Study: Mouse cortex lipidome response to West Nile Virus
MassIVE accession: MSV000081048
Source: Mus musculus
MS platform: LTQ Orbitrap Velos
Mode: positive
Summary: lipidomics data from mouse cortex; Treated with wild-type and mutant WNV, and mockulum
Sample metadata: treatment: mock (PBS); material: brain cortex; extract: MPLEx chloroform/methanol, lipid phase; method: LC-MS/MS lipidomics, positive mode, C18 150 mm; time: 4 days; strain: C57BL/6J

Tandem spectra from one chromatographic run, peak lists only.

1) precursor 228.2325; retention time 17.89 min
(74.0849 18)
(81.1019 14)
(88.1010 100)
(97.0355 21)
(102.0663 78)
(113.1197 7)
(114.0755 26)
(115.9719 50)
(125.1052 14)
(144.1382 13)
(158.1419 10)
(165.0926 10)
(169.1362 10)
(182.1261 8)
(191.0649 6)
(193.1288 8)
(198.1848 15)
(210.2198 38)

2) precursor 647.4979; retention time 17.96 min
(194.1065 24)
(220.1759 24)
(233.1223 10)
(250.2502 23)
(280.2549 6)
(318.2030 33)
(319.3024 7)
(320.2615 63)
(337.3130 13)
(350.2020 100)
(352.2732 8)
(455.3643 11)
(476.4666 7)
(547.4809 18)
(571.5302 17)
(587.4042 6)
(589.4862 6)
(603.3734 7)

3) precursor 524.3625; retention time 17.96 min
(104.1067 4)
(184.0728 100)
(185.0765 34)
(186.0772 26)
(506.3495 3)
(524.3614 3)

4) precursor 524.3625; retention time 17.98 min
(183.9568 67)
(184.9922 31)
(185.9997 18)
(339.3120 3)
(478.4023 4)
(479.4095 3)
(504.3979 3)
(506.2888 100)
(507.2692 4)

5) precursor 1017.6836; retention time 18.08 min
(104.1069 19)
(184.0729 100)
(478.3284 5)
(496.3389 21)
(522.3546 5)

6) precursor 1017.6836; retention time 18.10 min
(478.3500 14)
(496.3326 94)
(496.9993 3)
(504.3420 12)
(510.3756 10)
(522.3550 100)
(523.0584 4)
(536.3694 6)
(625.4543 40)
(679.3699 7)
(958.6747 3)

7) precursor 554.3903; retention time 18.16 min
(413.2721 100)
(413.9014 3)
(496.3385 83)
(509.4747 6)
(536.3354 11)
(537.4115 5)

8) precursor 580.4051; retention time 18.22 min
(183.9943 100)
(185.0464 3)
(336.2076 3)
(433.0816 2)
(434.2144 4)
(439.3796 6)
(477.2451 11)
(522.3796 44)
(524.1331 5)
(535.3445 2)
(548.9970 3)
(550.1316 56)
(551.1361 5)
(562.6309 7)
(571.4457 4)
(572.1314 3)

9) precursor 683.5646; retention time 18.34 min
(172.0982 34)
(198.1401 27)
(210.0649 16)
(256.1358 32)
(269.2367 12)
(277.2777 20)
(280.2394 89)
(292.2353 30)
(294.1908 100)
(296.1900 36)
(354.2715 33)
(355.2888 13)
(369.3333 15)
(386.3051 23)
(607.5042 43)
(625.5624 92)
(633.5052 23)
(665.4227 24)

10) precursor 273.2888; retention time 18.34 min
(119.0852 15)
(158.0698 14)
(160.0554 12)
(196.1116 50)
(201.0464 40)
(215.9563 13)
(219.0562 33)
(239.1779 15)
(241.0614 26)
(255.1736 100)
(255.2112 19)

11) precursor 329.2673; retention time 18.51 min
(83.1084 24)
(95.1099 9)
(101.0258 47)
(123.0892 10)
(175.0176 7)
(176.9044 8)
(191.0988 11)
(209.1218 12)
(211.0989 62)
(229.2817 40)
(251.0001 62)
(252.9840 100)
(268.2664 12)
(269.1539 7)
(281.2379 62)
(284.1870 16)
(311.1974 52)
(312.2249 18)

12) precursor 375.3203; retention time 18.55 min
(111.0443 8)
(125.1510 23)
(142.1359 27)
(153.0136 9)
(155.0248 47)
(171.0501 11)
(172.1020 55)
(173.1927 12)
(188.0717 93)
(216.1232 50)
(217.1660 23)
(234.0199 11)
(261.1930 15)
(270.2697 9)
(315.2463 9)
(319.1447 100)
(330.1654 9)
(357.2734 32)

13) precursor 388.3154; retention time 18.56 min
(163.0408 10)
(164.1199 14)
(269.2151 16)
(272.9191 13)
(280.2780 7)
(281.2569 9)
(282.0257 9)
(297.2429 6)
(304.3486 7)
(325.2769 17)
(327.0119 8)
(332.9260 9)
(335.1242 7)
(342.3329 12)
(343.2717 100)
(348.1321 6)
(370.2583 61)
(371.1528 51)

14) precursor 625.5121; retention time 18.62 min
(110.9654 4)
(128.9533 33)
(184.0727 100)
(185.0771 22)
(209.0946 6)
(325.0305 6)
(355.7049 6)
(364.7849 7)
(411.4278 6)
(467.3788 10)
(493.3684 5)
(534.7922 5)
(587.2106 6)
(607.5034 10)
(625.5038 10)

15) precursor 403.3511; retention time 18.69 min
(101.0163 3)
(109.0708 2)
(117.0693 5)
(120.8423 2)
(135.1055 3)
(155.1425 5)
(206.0708 3)
(233.0797 3)
(236.8121 2)
(248.7801 2)
(283.2626 31)
(284.2658 100)
(307.2881 3)
(320.1811 3)
(347.1397 3)
(385.2433 6)

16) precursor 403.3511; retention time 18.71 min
(193.1269 7)
(221.1971 5)
(249.0468 6)
(277.2149 4)
(283.3355 41)
(284.2824 100)
(285.1871 4)
(321.2010 9)
(329.2238 16)
(343.2937 6)
(345.3899 4)
(347.1460 7)
(358.0879 13)
(367.3035 6)
(371.3219 5)
(374.1169 4)
(385.2779 33)
(386.2931 15)

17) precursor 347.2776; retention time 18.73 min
(125.0390 4)
(165.0261 3)
(178.1845 5)
(190.0114 5)
(203.9305 4)
(206.0657 14)
(208.1920 9)
(264.1487 11)
(273.2767 5)
(289.2784 4)
(291.0657 15)
(301.0318 4)
(301.8055 2)
(306.1107 4)
(311.1010 5)
(329.2279 21)
(330.2033 100)
(331.1607 7)

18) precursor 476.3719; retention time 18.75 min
(415.1899 100)
(416.2832 2)
(433.2050 82)
(458.2073 19)

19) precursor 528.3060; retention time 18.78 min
(283.1746 2)
(313.2828 3)
(340.2677 2)
(341.3302 3)
(385.3640 2)
(387.2672 36)
(447.4301 2)
(465.3897 7)
(467.4784 3)
(470.4044 3)
(483.3448 10)
(485.2972 3)
(509.4648 3)
(510.3375 100)
(511.4028 8)

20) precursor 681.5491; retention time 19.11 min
(256.2080 6)
(282.1479 4)
(285.2344 4)
(292.1456 28)
(294.2379 3)
(296.2620 10)
(310.1830 8)
(344.2399 3)
(438.4109 3)
(463.2855 3)
(587.3865 4)
(596.3373 4)
(605.2677 4)
(622.6169 9)
(623.5189 100)
(663.5013 9)
(664.3864 5)
(672.4525 4)

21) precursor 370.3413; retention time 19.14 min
(95.0853 2)
(106.0861 5)
(107.0520 5)
(116.9677 47)
(118.9835 5)
(184.8559 4)
(192.8965 2)
(195.0354 100)
(268.9483 8)
(282.9928 3)
(285.0090 5)
(310.9980 2)
(328.0801 15)

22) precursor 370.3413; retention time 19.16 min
(148.0951 14)
(154.0480 10)
(157.1099 10)
(195.0307 14)
(239.1370 16)
(244.3052 10)
(259.1264 15)
(262.1272 10)
(285.2108 12)
(307.1770 10)
(311.2890 14)
(314.2596 14)
(325.2562 90)
(327.1588 10)
(328.1573 58)
(328.9982 36)
(352.3706 100)
(353.3126 33)

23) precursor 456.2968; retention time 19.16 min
(122.8616 4)
(132.8285 4)
(150.0577 4)
(184.0747 7)
(259.0616 4)
(313.2724 34)
(314.2752 20)
(315.2791 100)
(397.2474 14)
(418.0016 5)
(422.6517 5)
(445.4026 5)

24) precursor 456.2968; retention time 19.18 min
(271.1235 12)
(313.1640 4)
(314.3056 5)
(315.2198 13)
(371.2086 2)
(375.2778 7)
(393.2719 7)
(395.3954 3)
(397.2085 4)
(411.2645 34)
(421.3097 3)
(436.4052 4)
(438.2676 100)
(439.2505 5)
(440.1921 2)

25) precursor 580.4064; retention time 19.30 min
(183.9881 8)
(439.3230 16)
(466.2479 5)
(467.1276 2)
(499.3640 2)
(517.2743 3)
(519.3086 3)
(522.3233 100)
(523.3029 2)
(524.1862 4)
(535.2679 6)
(562.2397 14)
(563.2451 5)

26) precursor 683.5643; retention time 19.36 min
(172.1003 22)
(198.1425 20)
(210.0811 15)
(211.0819 9)
(228.1156 11)
(256.1394 18)
(269.2206 9)
(277.1730 10)
(279.3030 8)
(280.2174 36)
(286.1364 12)
(292.2977 14)
(294.1419 67)
(296.2285 11)
(354.3407 13)
(386.3744 8)
(607.4943 18)
(625.5455 100)

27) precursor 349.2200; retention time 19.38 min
(144.1411 3)
(170.0636 13)
(171.0884 3)
(206.0335 9)
(207.0743 9)
(208.0600 34)
(264.1483 5)
(265.1278 14)
(266.1386 47)
(331.2023 39)
(332.1741 100)

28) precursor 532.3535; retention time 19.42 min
(389.3426 6)
(390.3246 5)
(391.3049 28)
(431.2195 21)
(487.2509 100)
(514.3315 4)

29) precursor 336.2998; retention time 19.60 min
(163.1430 6)
(182.0654 3)
(252.2751 22)
(262.2890 5)
(287.3382 8)
(291.2354 9)
(293.2167 100)
(294.2088 10)
(295.1910 9)
(301.3405 21)
(318.3075 20)
(319.3516 23)
(325.8955 2)

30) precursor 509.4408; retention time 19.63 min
(98.0691 17)
(106.8593 17)
(129.9646 18)
(147.1166 27)
(155.0100 91)
(184.0735 100)
(223.0510 32)
(236.0762 17)
(302.3050 17)
(321.0284 88)
(389.3072 21)
(392.0511 17)
(416.7990 19)
(453.2160 55)
